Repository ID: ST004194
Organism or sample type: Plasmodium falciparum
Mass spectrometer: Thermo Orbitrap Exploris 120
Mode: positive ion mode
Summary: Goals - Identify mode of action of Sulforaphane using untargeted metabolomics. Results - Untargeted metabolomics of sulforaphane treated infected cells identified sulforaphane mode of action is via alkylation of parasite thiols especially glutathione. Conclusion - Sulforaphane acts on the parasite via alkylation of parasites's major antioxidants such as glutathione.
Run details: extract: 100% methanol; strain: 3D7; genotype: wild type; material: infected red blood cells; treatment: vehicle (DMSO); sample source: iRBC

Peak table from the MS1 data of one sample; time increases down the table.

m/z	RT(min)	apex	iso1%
435.146	11.30	1.1e6	-
378.146	11.30	5.6e5	-
246.181	11.30	5.2e5	-
205.082	11.30	4.4e5	-
288.155	11.30	4.4e5	-
149.057	11.30	2.9e5	-
84.510	11.30	2.4e5	-
455.253	11.31	1.3e6	19
263.050	11.31	1.2e6	28
342.133	11.31	8.1e5	-
308.064	11.31	6.0e5	-
157.074	11.31	3.5e5	-
352.064	11.31	3.3e5	-
229.182	11.31	3.1e5	-
85.028	11.31	3.0e5	-
413.162	11.33	1.9e6	14
359.148	11.33	6.7e5	-
253.122	11.33	6.0e5	-
415.230	11.33	4.2e5	-
267.098	11.33	4.0e5	-
340.028	11.33	3.7e5	-
639.125	11.33	3.4e5	-
285.119	11.33	3.1e5	-
195.123	11.33	3.1e5	-
473.155	11.33	2.8e5	-
86.060	11.33	2.4e5	-
763.230	11.33	2.4e5	-
438.238	11.33	2.4e5	-
195.080	11.34	1.9e6	-
335.064	11.34	1.6e6	10
270.083	11.34	1.0e6	-
147.071	11.34	6.7e5	-
519.114	11.34	6.2e5	-
511.096	11.34	5.9e5	-
194.084	11.34	5.9e5	-
531.251	11.34	5.4e5	-
679.545	11.34	4.2e5	-
147.113	11.34	3.5e5	-
785.588	11.34	3.1e5	-
450.019	11.34	2.9e5	-
811.669	11.34	2.9e5	-
168.069	11.34	2.9e5	-
733.557	11.34	2.5e5	-
85.048	11.36	6.7e5	-
483.150	11.36	4.7e5	-
447.138	11.36	2.9e5	-
231.093	11.36	2.7e5	-
432.076	11.36	2.6e5	-
186.078	11.37	2.5e6	-
378.071	11.37	7.3e5	-
173.021	11.37	6.1e5	-
443.163	11.37	4.6e5	-
499.181	11.37	3.1e5	-
179.041	11.37	3.0e5	-
177.043	11.37	2.8e5	-
341.149	11.39	1.6e6	-
713.067	11.39	1.5e6	-
711.070	11.39	1.2e6	-
715.064	11.39	1.1e6	-
709.073	11.39	7.0e5	-
717.061	11.39	7.0e5	-
409.154	11.39	6.5e5	-
112.050	11.39	5.8e5	-
245.106	11.39	5.1e5	-
732.554	11.39	4.3e5	-
350.149	11.39	3.9e5	-
759.222	11.39	3.7e5	67
213.092	11.39	2.7e5	-
83.060	11.39	2.6e5	-
358.164	11.40	2.4e6	18
289.093	11.40	1.8e6	-
431.073	11.40	1.8e6	-
398.325	11.40	1.7e6	-
232.092	11.40	1.5e6	16
214.099	11.40	6.6e5	-
435.166	11.40	3.6e5	-
363.187	11.40	3.4e5	-
704.578	11.40	2.7e5	-
101.071	11.42	2.5e6	-
300.084	11.42	1.8e6	-
146.092	11.42	1.4e6	-
340.047	11.42	4.8e5	-
393.311	11.42	3.1e5	-
271.104	11.42	3.0e5	-
124.039	11.42	2.9e5	-
136.062	11.42	2.9e5	-
174.185	11.42	2.7e5	-
136.589	11.42	2.7e5	-
322.066	11.42	2.4e5	-
147.073	11.43	1.8e6	-
535.164	11.43	1.2e6	-
272.172	11.43	8.6e5	-
245.106	11.43	7.3e5	-
441.184	11.43	6.5e5	-
293.146	11.43	3.5e5	-
174.128	11.43	3.3e5	-
111.055	11.43	2.9e5	-
198.124	11.43	2.7e5	-
187.126	11.43	2.4e5	-
434.162	11.45	2.1e6	-
149.081	11.45	1.4e6	-
229.088	11.45	1.2e6	-
608.089	11.45	1.0e6	-
130.047	11.45	5.6e5	-
446.154	11.45	5.2e5	-
338.051	11.45	5.1e5	-
816.703	11.45	5.1e5	-
679.550	11.45	4.9e5	-
762.246	11.45	4.6e5	-
147.088	11.45	4.0e5	-
517.182	11.45	3.9e5	-
469.338	11.45	3.2e5	-
147.084	11.45	2.6e5	-
202.107	11.46	6.9e5	-
474.202	11.46	6.2e5	-
439.186	11.46	4.4e5	-
787.669	11.46	3.4e5	-
719.058	11.46	3.2e5	-
391.183	11.46	2.5e5	-
130.053	11.48	5.4e5	-
679.481	11.48	3.5e5	-
148.073	11.49	1.4e6	-
257.150	11.49	4.9e5	-
905.680	11.49	4.1e5	-
193.134	11.49	2.4e5	-
508.109	11.49	2.4e5	-
239.139	11.51	1.1e6	-
268.086	11.51	6.7e5	-
246.110	11.51	6.5e5	-
340.272	11.51	3.9e5	-
239.149	11.51	3.3e5	-
171.076	11.51	3.3e5	-
741.126	11.51	3.3e5	-
855.099	11.51	2.8e5	-
161.092	11.51	2.4e5	-
247.094	11.51	2.4e5	-
199.108	11.51	2.4e5	-
532.199	11.52	2.2e6	26
147.073	11.52	1.2e6	-
169.058	11.52	9.6e5	-
171.100	11.52	4.4e5	-
130.046	11.52	3.4e5	-
241.155	11.52	3.4e5	-
131.047	11.52	3.0e5	-
325.043	11.54	1.2e6	-
398.827	11.54	8.1e5	30
88.039	11.55	1.2e6	-
347.025	11.55	3.7e5	-
227.167	11.55	3.0e5	-
476.143	11.55	3.0e5	-
299.258	11.55	2.5e5	-
341.193	11.57	8.0e5	-
458.081	11.57	5.8e5	-
455.191	11.57	4.0e5	-
291.093	11.57	2.9e5	-
296.116	11.57	2.6e5	-
132.102	11.58	4.8e5	-
74.024	11.58	3.7e5	-
394.075	11.58	2.4e5	-
123.055	11.60	1.6e6	-
116.034	11.60	5.7e5	-
212.102	11.60	5.4e5	-
340.273	11.60	5.0e5	-
178.009	11.60	3.1e5	-
288.119	11.61	4.6e5	-
276.119	11.61	4.0e5	-
398.215	11.61	3.6e5	-
266.220	11.61	3.3e5	-
457.169	11.63	8.2e5	-
696.287	11.63	4.7e5	-
482.092	11.63	3.0e5	-
556.407	11.63	2.8e5	-
166.089	11.64	2.4e6	9
420.147	11.64	3.0e5	-
349.054	11.66	2.0e6	10
203.114	11.66	8.1e5	-
212.088	11.66	6.9e5	-
371.037	11.66	4.6e5	-
651.146	11.66	3.7e5	-
213.123	11.66	3.7e5	-
229.182	11.66	3.4e5	-
213.178	11.66	3.2e5	-
137.046	11.66	3.0e5	-
104.068	11.66	2.8e5	-
212.103	11.66	2.7e5	-
343.307	11.66	2.5e5	-
507.181	11.67	6.5e5	-
276.167	11.67	3.1e5	-
329.193	11.67	2.5e5	-
105.074	11.69	2.0e6	-
315.159	11.69	1.2e6	-
248.160	11.69	9.5e5	-
391.157	11.69	7.5e5	-
128.071	11.69	6.4e5	-
390.198	11.69	6.4e5	-
231.088	11.69	4.8e5	-
145.097	11.69	4.6e5	-
307.212	11.69	3.3e5	-
331.254	11.69	3.3e5	-
195.123	11.69	3.1e5	-
